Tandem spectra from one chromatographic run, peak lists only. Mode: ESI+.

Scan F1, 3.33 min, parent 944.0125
ms2 = [(928.038, 12), (927.968, 63), (864.652, 62), (846.110, 35), (841.907, 70), (837.031, 64), (771.689, 60), (734.866, 40), (695.137, 49), (680.203, 62), (670.620, 67), (666.132, 37), (646.393, 47), (643.987, 72), (615.370, 44), (610.394, 62), (581.873, 26), (551.796, 29), (516.182, 33), (507.748, 55), (482.208, 59), (471.032, 50), (465.000, 16), (448.028, 97), (428.988, 40), (417.999, 42), (383.253, 67), (352.167, 47), (343.893, 50), (322.198, 88), (272.868, 69), (232.083, 49), (224.153, 72), (207.097, 50), (195.069, 100), (115.056, 20)]

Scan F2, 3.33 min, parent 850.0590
ms2 = [(850.057, 29), (848.108, 7), (810.020, 8), (809.017, 12), (808.075, 12), (808.000, 100), (744.850, 5), (714.034, 9), (695.980, 9), (675.979, 14), (661.452, 8), (650.700, 6), (622.034, 9), (613.662, 9), (609.573, 8), (563.981, 9), (546.816, 7), (528.038, 7), (462.008, 5), (460.986, 8), (451.936, 15), (441.033, 5), (431.952, 13), (379.982, 8), (375.695, 8), (367.982, 5), (363.944, 9), (345.006, 5), (319.942, 6), (319.044, 6), (251.914, 5), (248.916, 7), (245.939, 7), (245.007, 5), (227.919, 6), (226.103, 6)]

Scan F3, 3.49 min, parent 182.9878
ms2 = [(179.113, 45), (161.102, 54), (160.076, 40), (159.971, 34), (158.152, 10), (141.961, 100), (135.086, 78), (109.034, 75), (102.055, 49)]

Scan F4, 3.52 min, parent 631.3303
ms2 = [(629.365, 18), (629.265, 18), (593.919, 15), (534.673, 13), (511.842, 22), (463.748, 19), (438.937, 16), (425.893, 16), (414.813, 16), (413.269, 24), (404.003, 20), (381.032, 21), (373.207, 16), (354.818, 24), (352.215, 23), (347.926, 11), (341.214, 18), (333.001, 29), (327.380, 23), (327.189, 12), (322.026, 13), (315.210, 28), (307.098, 27), (301.894, 9), (283.062, 24), (275.127, 27), (263.020, 27), (261.109, 24), (260.118, 100), (240.088, 12), (202.107, 28), (180.143, 23), (177.005, 33), (124.118, 6)]

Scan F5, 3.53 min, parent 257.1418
ms2 = [(214.929, 55), (209.117, 64), (202.842, 35), (195.127, 42), (151.112, 100), (115.035, 58), (109.102, 39)]

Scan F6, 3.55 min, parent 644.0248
ms2 = [(644.020, 100), (579.706, 5), (570.220, 6), (568.972, 5), (568.224, 6), (552.980, 2), (518.005, 5), (515.010, 5), (507.142, 5), (477.859, 6), (476.731, 6), (460.887, 2), (440.935, 6), (405.169, 5), (350.194, 10), (350.032, 8), (334.935, 6), (322.195, 5), (294.927, 6), (281.085, 5), (235.129, 8), (141.145, 4)]

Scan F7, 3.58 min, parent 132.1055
ms2 = [(132.103, 96), (113.986, 19), (86.099, 100)]

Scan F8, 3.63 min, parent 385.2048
ms2 = [(385.201, 100), (383.216, 8), (367.266, 8), (348.078, 9), (341.272, 7), (281.194, 9), (269.125, 14), (257.069, 12), (247.089, 12), (202.130, 8), (200.098, 14)]

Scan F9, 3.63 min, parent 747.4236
ms2 = [(747.415, 32), (745.425, 5), (722.007, 5), (643.987, 10), (622.027, 13), (621.123, 10), (606.982, 11), (604.986, 7), (575.157, 7), (559.015, 10), (548.224, 6), (488.830, 5), (459.997, 8), (441.084, 18), (415.267, 10), (404.220, 11), (403.210, 21), (394.884, 7), (391.042, 12), (387.217, 8), (387.153, 12), (386.202, 59), (385.202, 100), (385.142, 10), (384.208, 13), (383.134, 8), (382.003, 13), (371.141, 8), (365.226, 6), (363.218, 24), (327.248, 10), (240.990, 14), (236.867, 10), (204.026, 12)]

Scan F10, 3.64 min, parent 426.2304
ms2 = [(424.016, 10), (403.213, 24), (392.232, 13), (386.210, 22), (385.202, 100), (247.080, 9), (225.167, 7), (225.071, 18), (202.103, 16), (197.085, 18), (154.014, 11), (140.010, 14), (137.060, 11), (124.116, 20), (109.070, 23)]

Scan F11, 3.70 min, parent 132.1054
ms2 = [(132.103, 100), (113.968, 9), (112.016, 3), (86.865, 3), (86.098, 58)]

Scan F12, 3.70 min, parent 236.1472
ms2 = [(236.145, 100), (219.144, 15), (219.034, 6), (217.039, 15), (201.166, 11), (200.858, 11), (194.928, 11), (142.123, 16), (96.079, 23), (81.073, 16)]

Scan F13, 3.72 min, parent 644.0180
ms2 = [(644.011, 100), (641.005, 5), (640.972, 4), (623.034, 1), (609.964, 3), (604.927, 3), (604.828, 5), (602.013, 4), (601.071, 5), (587.835, 1), (577.179, 2), (571.984, 3), (570.222, 1), (550.349, 5), (543.036, 3), (540.010, 1), (504.085, 3), (476.776, 5), (472.300, 6), (430.974, 4), (426.819, 3), (409.127, 2), (403.331, 2), (380.706, 3), (368.897, 3), (361.079, 4), (335.162, 5), (323.162, 3), (322.191, 4), (307.220, 1), (275.170, 3), (239.090, 4), (197.079, 7), (167.038, 4), (159.205, 5), (100.081, 6)]

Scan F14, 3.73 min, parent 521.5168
ms2 = [(512.031, 28), (508.031, 35), (507.987, 41), (507.497, 29), (503.314, 7), (499.456, 22), (499.304, 10), (498.652, 21), (498.494, 100), (489.526, 7), (489.484, 28), (470.879, 13), (465.069, 18), (457.988, 23), (448.242, 27), (430.457, 26), (381.185, 18), (346.076, 25), (344.771, 6), (322.186, 21), (292.983, 26), (223.126, 21)]

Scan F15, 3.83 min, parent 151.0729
ms2 = [(133.068, 37), (132.003, 56), (115.001, 17), (114.954, 49), (107.088, 100), (90.970, 22)]

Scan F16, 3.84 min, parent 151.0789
ms2 = [(151.078, 98), (132.005, 9), (108.084, 7), (107.089, 100), (105.074, 9), (104.060, 13), (92.062, 9)]

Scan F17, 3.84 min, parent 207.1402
ms2 = [(207.138, 100), (189.041, 29)]

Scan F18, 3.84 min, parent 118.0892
ms2 = [(118.089, 100), (80.993, 2), (78.526, 15)]

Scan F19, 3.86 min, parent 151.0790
ms2 = [(151.079, 100), (109.098, 10), (108.089, 19), (107.088, 30), (106.046, 11), (91.055, 3)]

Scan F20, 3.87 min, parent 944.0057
ms2 = [(943.995, 100), (898.486, 8), (894.898, 5), (829.848, 11), (776.792, 12), (773.241, 18), (747.431, 8), (686.833, 6), (672.839, 8), (650.948, 18), (622.005, 9), (594.760, 5), (581.884, 9), (573.213, 6), (543.816, 8), (500.317, 13), (424.190, 11), (386.921, 3), (299.198, 11), (293.926, 9), (281.134, 15), (249.885, 9), (223.092, 11), (207.082, 11), (182.081, 9), (175.030, 13), (165.067, 10), (140.071, 14)]

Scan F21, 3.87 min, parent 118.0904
ms2 = [(118.088, 100), (96.318, 31)]

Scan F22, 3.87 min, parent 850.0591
ms2 = [(850.058, 35), (848.042, 9), (833.463, 9), (809.250, 5), (808.999, 6), (808.000, 100), (758.531, 9), (713.368, 5), (696.016, 7), (676.976, 5), (675.987, 8), (655.027, 6), (619.814, 8), (594.987, 10), (589.349, 5), (584.984, 6), (543.995, 8), (539.601, 7), (523.962, 5), (512.839, 6), (507.162, 5), (503.968, 8), (493.964, 7), (439.983, 5), (429.954, 5), (409.969, 7), (398.012, 8), (364.809, 6), (360.919, 5), (257.958, 5), (254.972, 8), (239.091, 9), (220.075, 9), (212.922, 8), (208.001, 9), (162.082, 6)]

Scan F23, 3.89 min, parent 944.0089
ms2 = [(940.982, 61), (940.623, 19), (918.466, 53), (869.203, 61), (859.104, 62), (815.786, 85), (809.314, 49), (791.335, 80), (689.889, 77), (686.611, 30), (686.447, 14), (644.023, 100), (641.939, 68), (624.854, 18), (622.115, 14), (573.981, 22), (569.903, 51), (566.768, 55), (563.155, 55), (559.787, 52), (558.801, 58), (553.208, 60), (546.936, 51), (543.113, 54), (529.945, 74), (464.308, 49), (389.112, 76), (325.272, 70), (316.123, 71), (296.155, 78), (291.046, 25), (287.061, 25), (181.085, 90)]

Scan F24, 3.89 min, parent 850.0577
ms2 = [(850.058, 55), (846.057, 7), (809.977, 6), (809.796, 6), (809.017, 34), (808.005, 100), (789.965, 6), (722.010, 8), (702.723, 10), (699.986, 6), (695.784, 9), (677.930, 6), (650.334, 9), (579.280, 9), (562.003, 19), (533.073, 8), (508.859, 7), (489.981, 7), (481.269, 6), (426.024, 11), (398.947, 7), (395.040, 7), (368.821, 8), (367.088, 11), (348.992, 8), (337.955, 11), (337.190, 14), (328.966, 9), (304.928, 7), (290.928, 13), (250.843, 7), (240.971, 10), (236.948, 8), (227.120, 10), (225.139, 7), (173.080, 9)]

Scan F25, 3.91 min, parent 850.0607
ms2 = [(850.052, 31), (835.017, 4), (815.198, 5), (810.012, 14), (808.990, 7), (808.000, 100), (801.147, 12), (779.315, 8), (737.288, 6), (714.722, 5), (675.285, 9), (658.335, 6), (655.985, 10), (644.029, 4), (637.941, 9), (622.154, 5), (620.242, 7), (616.738, 5), (600.972, 8), (563.975, 11), (464.296, 11), (452.944, 10), (451.943, 17), (426.288, 11), (419.056, 10), (408.896, 9), (402.922, 10), (376.951, 15), (365.933, 8), (339.937, 14), (324.931, 8), (322.922, 10), (320.838, 7), (319.949, 12), (275.967, 8), (259.107, 14)]

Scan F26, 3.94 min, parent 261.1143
ms2 = [(261.112, 100), (206.039, 25), (189.127, 26), (187.106, 18), (161.099, 32)]

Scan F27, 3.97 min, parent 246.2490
ms2 = [(228.208, 100), (206.146, 46), (186.155, 63), (186.094, 83), (121.105, 74)]

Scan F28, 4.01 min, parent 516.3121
ms2 = [(514.319, 24), (514.285, 42), (504.153, 6), (499.293, 18), (481.924, 33), (481.268, 20), (480.270, 27), (477.002, 27), (466.467, 17), (463.298, 35), (462.885, 11), (462.263, 100), (459.314, 32), (447.760, 31), (425.272, 18), (405.417, 14), (344.129, 22), (338.266, 14), (328.186, 29), (292.099, 30), (237.118, 27), (221.034, 34), (213.989, 5), (213.752, 7), (213.161, 44), (202.107, 30), (170.088, 41), (125.100, 57), (124.113, 28), (123.117, 27)]

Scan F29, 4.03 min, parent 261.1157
ms2 = [(225.238, 86), (207.133, 100)]

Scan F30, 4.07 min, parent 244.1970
ms2 = [(228.184, 9), (227.184, 32), (226.178, 100), (222.009, 15), (208.157, 13), (199.249, 22), (181.160, 19), (169.052, 17), (163.152, 16), (128.106, 23), (124.084, 19), (96.086, 13), (86.063, 22), (83.089, 14)]

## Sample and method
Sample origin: Homo sapiens
Acquired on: maXis
Preparation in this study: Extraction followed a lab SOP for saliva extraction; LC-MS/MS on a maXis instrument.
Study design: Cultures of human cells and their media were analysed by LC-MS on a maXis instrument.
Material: cell culture
Method: maXis
Project: Human cell cultures
Accession: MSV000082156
